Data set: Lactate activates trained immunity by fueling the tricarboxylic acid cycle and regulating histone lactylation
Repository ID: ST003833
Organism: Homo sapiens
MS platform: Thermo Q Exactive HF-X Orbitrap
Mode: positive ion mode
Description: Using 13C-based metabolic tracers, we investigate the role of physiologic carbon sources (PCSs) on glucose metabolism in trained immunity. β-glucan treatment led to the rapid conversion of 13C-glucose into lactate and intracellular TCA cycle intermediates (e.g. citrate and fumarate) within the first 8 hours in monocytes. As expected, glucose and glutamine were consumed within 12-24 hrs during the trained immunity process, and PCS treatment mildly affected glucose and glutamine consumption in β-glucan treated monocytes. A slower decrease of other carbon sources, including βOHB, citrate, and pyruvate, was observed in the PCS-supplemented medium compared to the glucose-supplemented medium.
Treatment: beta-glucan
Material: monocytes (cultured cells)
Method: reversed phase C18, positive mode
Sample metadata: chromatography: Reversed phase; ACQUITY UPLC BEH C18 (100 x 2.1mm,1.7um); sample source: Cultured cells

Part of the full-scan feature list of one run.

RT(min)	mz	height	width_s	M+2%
12.82	339.1975	7.4e4	8	-
12.82	204.9794	7.2e4	12	-
12.82	190.9841	7.1e4	6	-
12.82	199.1693	6.7e4	46	-
12.82	155.1066	6.0e4	39	-
12.82	260.8779	6.0e4	10	-
12.82	233.9132	5.9e4	13	-
12.82	151.1118	5.8e4	45	-
12.82	216.9105	5.6e4	11	-
12.82	171.1379	5.6e4	38	-
12.82	195.1380	5.2e4	44	-
12.82	153.0910	4.5e4	54	-
12.82	191.1430	4.0e4	61	-
12.82	157.1223	3.7e4	82	-
12.84	206.9879	3.2e5	8	-
12.84	179.9028	3.1e5	8	-
12.84	328.8321	2.8e5	4	-
12.84	310.0739	2.8e5	4	-
12.84	177.9927	2.7e5	13	-
12.84	318.9567	2.7e5	8	-
12.84	296.9350	2.7e5	4	-
12.84	272.9151	2.5e5	8	-
12.84	157.9879	2.5e5	6	-
12.84	259.9066	2.5e5	6	-
12.84	335.1664	2.4e5	13	26
12.84	254.8890	2.4e5	8	-
12.84	288.9302	2.4e5	8	-
12.84	190.9638	2.4e5	9	-
12.84	161.9696	2.2e5	8	-
12.84	194.9798	2.2e5	8	-
12.84	279.8884	2.1e5	6	-
12.84	220.0266	2.1e5	6	-
12.84	304.9775	2.1e5	6	-
12.84	239.1487	2.0e5	37	-
12.84	165.9849	2.0e5	8	-
12.84	174.9853	1.7e5	8	-
12.84	171.9671	1.7e5	9	-
12.84	263.9380	1.7e5	6	-
12.84	275.9097	1.6e5	4	-
12.84	336.9671	1.6e5	13	-
12.84	320.9561	1.6e5	8	-
12.84	343.1926	1.6e5	8	-
12.84	268.8684	1.5e5	8	-
12.84	337.1821	1.5e5	12	-
12.84	300.9332	1.5e5	6	-
12.84	284.2943	1.4e5	27	-
12.84	224.1281	1.4e5	24	-
12.84	295.9560	1.4e5	8	-
12.84	270.9043	1.4e5	8	-
12.84	297.9276	1.4e5	8	-
12.84	265.9015	1.4e5	8	-
12.84	268.8595	1.3e5	10	-
12.84	292.9613	1.2e5	10	-
12.84	162.9648	1.2e5	10	-
12.84	169.9903	1.2e5	8	-
12.84	203.9933	1.1e5	9	-
12.84	188.9846	1.0e5	8	-
12.84	318.9205	9.6e4	11	-
12.84	163.9651	9.6e4	8	-
12.84	178.9016	9.3e4	9	-
12.84	217.0747	9.2e4	13	-
12.84	352.1929	9.2e4	9	-
12.84	258.8995	9.1e4	8	-
12.84	304.9046	8.9e4	10	-
12.84	201.9798	8.8e4	8	-
12.84	359.1664	8.8e4	9	-
12.84	309.9431	8.7e4	6	-
12.84	298.8990	8.7e4	8	-
12.84	295.9198	8.4e4	8	-
12.84	196.9753	7.3e4	8	-
12.84	153.1274	7.2e4	50	-
12.84	222.9899	7.2e4	21	-
12.84	242.2477	6.8e4	38	-
12.84	195.0361	6.6e4	36	-
12.84	181.1223	6.3e4	29	-
12.84	306.9279	6.3e4	8	-
12.84	180.9642	6.2e4	15	-
12.84	167.1066	5.7e4	33	-
12.84	385.1819	5.1e4	11	-
12.87	262.9303	2.1e5	10	-
12.87	383.1664	2.0e5	10	-
12.87	248.9510	7.4e4	10	-
12.87	284.8836	4.8e4	8	-
12.87	359.3151	4.2e4	40	-
12.89	264.9459	2.4e5	10	-
12.89	286.8703	1.8e5	7	-
12.89	252.9586	1.7e5	5	-
12.89	291.1112	1.5e5	17	-
12.89	283.9121	1.4e5	15	-
12.89	158.9490	1.0e5	5	-
12.89	254.8440	8.2e4	10	-
12.89	285.9074	5.6e4	13	-
12.89	157.9781	4.5e4	10	-
12.89	292.9410	3.7e4	7	-
12.92	250.9304	2.7e5	7	-
12.92	150.9689	1.6e5	16	-
12.92	238.9430	1.5e5	7	-
12.92	278.9253	1.2e5	9	-
12.92	336.9308	1.2e5	24	-
12.92	248.9148	1.2e5	7	-
12.92	168.0080	1.1e5	9	-
12.92	182.0237	7.4e4	6	-
12.92	234.8992	6.7e4	7	-
12.92	249.8855	4.9e4	20	-
12.92	189.9778	4.4e4	24	-
12.92	309.9070	3.3e4	9	-
12.92	246.8991	3.2e4	7	-
12.92	252.9092	3.1e4	7	-
12.92	159.9458	2.6e4	35	-
12.92	158.9978	2.4e4	19	-
12.95	322.9151	1.2e5	21	-
12.95	196.0030	1.1e5	11	-
12.95	329.2470	7.2e4	21	-
12.95	251.9506	6.3e4	10	-
12.95	236.7567	4.6e4	9	-
12.95	184.9298	4.1e4	10	-
12.95	230.9950	3.7e4	11	-
12.95	183.9692	3.2e4	13	-
12.95	251.9240	3.1e4	10	-
12.95	277.9717	2.9e4	12	-
12.95	177.0870	2.6e4	12	-
12.95	193.1587	2.5e4	39	-
12.95	374.2109	2.4e4	11	-
12.95	220.9742	2.4e4	18	-
12.95	163.9716	2.2e4	9	-
12.95	338.9092	2.2e4	10	-
12.95	327.8626	2.0e4	11	-
12.95	245.9851	1.9e4	12	-
12.95	223.1327	1.7e4	43	-
12.95	220.0028	1.7e4	14	-
12.95	274.2736	1.6e4	35	-
12.98	369.3510	2.5e5	46	-
12.98	267.8961	1.8e5	18	-
12.98	231.9695	9.7e4	16	23
12.98	305.2470	7.8e4	31	-
12.98	213.9590	7.0e4	18	-
12.98	202.9403	4.7e4	12	-
12.98	236.4566	3.8e4	14	-
12.98	216.9793	3.7e4	21	-
12.98	269.8965	3.1e4	19	-
12.98	163.9806	2.8e4	22	-
12.98	199.9434	2.7e4	33	-
12.98	243.9431	2.3e4	22	-
12.98	247.9975	2.2e4	22	-
12.98	204.0080	2.2e4	14	-
12.98	331.2626	1.8e4	19	-
12.98	222.4592	1.7e4	10	-
13.02	161.9814	2.6e5	21	-
13.02	164.9772	9.9e4	21	-
13.02	215.9480	7.6e4	17	-
13.02	295.8908	5.7e4	22	-
13.02	368.2003	4.7e4	22	-
13.02	366.1846	4.7e4	21	-
13.02	189.9923	2.6e4	20	-
13.02	229.4488	2.1e4	15	-
13.02	182.9877	2.0e4	20	-
13.02	346.8907	2.0e4	14	-
13.02	262.9845	2.0e4	24	-
13.02	329.1768	1.8e4	11	-
13.02	307.2626	1.8e4	42	-
13.02	237.9349	1.8e4	24	-
13.02	271.9376	1.6e4	17	-
13.02	226.9594	1.6e4	17	-
13.04	348.0698	1.3e5	25	-
13.04	179.9919	5.3e4	21	-
13.04	193.9872	2.3e4	25	-
13.04	205.0032	1.8e4	22	-
13.04	208.0028	1.8e4	16	-
13.05	193.9300	4.1e4	60	-
13.05	216.9194	4.0e4	24	-
13.05	198.9089	3.2e4	20	-
13.05	233.9584	2.0e4	18	-
13.07	201.9324	5.9e4	26	-
13.07	295.2626	3.2e4	38	-
13.07	244.9740	1.9e4	25	-
13.07	174.9912	1.8e4	28	-
13.09	191.9826	7.5e4	32	-
13.09	308.8991	4.3e4	53	-
13.10	240.9567	2.5e4	14	-
13.10	233.9489	2.2e4	27	-
13.12	163.9798	2.5e4	16	-
13.13	219.9428	2.3e4	24	-
13.13	223.1177	1.6e4	31	-
13.16	243.9662	1.6e4	69	-
13.18	280.9038	1.1e5	29	-
13.18	150.9643	2.4e4	27	-
13.20	231.9694	6.6e4	13	-
13.20	167.9715	4.0e4	31	-
13.20	150.9615	2.5e4	31	-
13.20	197.9848	1.6e4	35	-
13.21	276.8962	5.5e4	73	-
13.21	219.9664	2.1e4	68	-
13.24	173.0285	7.5e4	27	-
13.27	229.9272	2.6e4	45	-
13.29	247.9375	1.9e4	44	-
13.31	191.9718	3.3e5	18	-
13.31	190.9875	2.9e5	14	-
13.32	209.9821	3.8e4	42	-
13.39	266.8881	3.1e4	43	-
13.44	177.9560	1.1e5	53	-
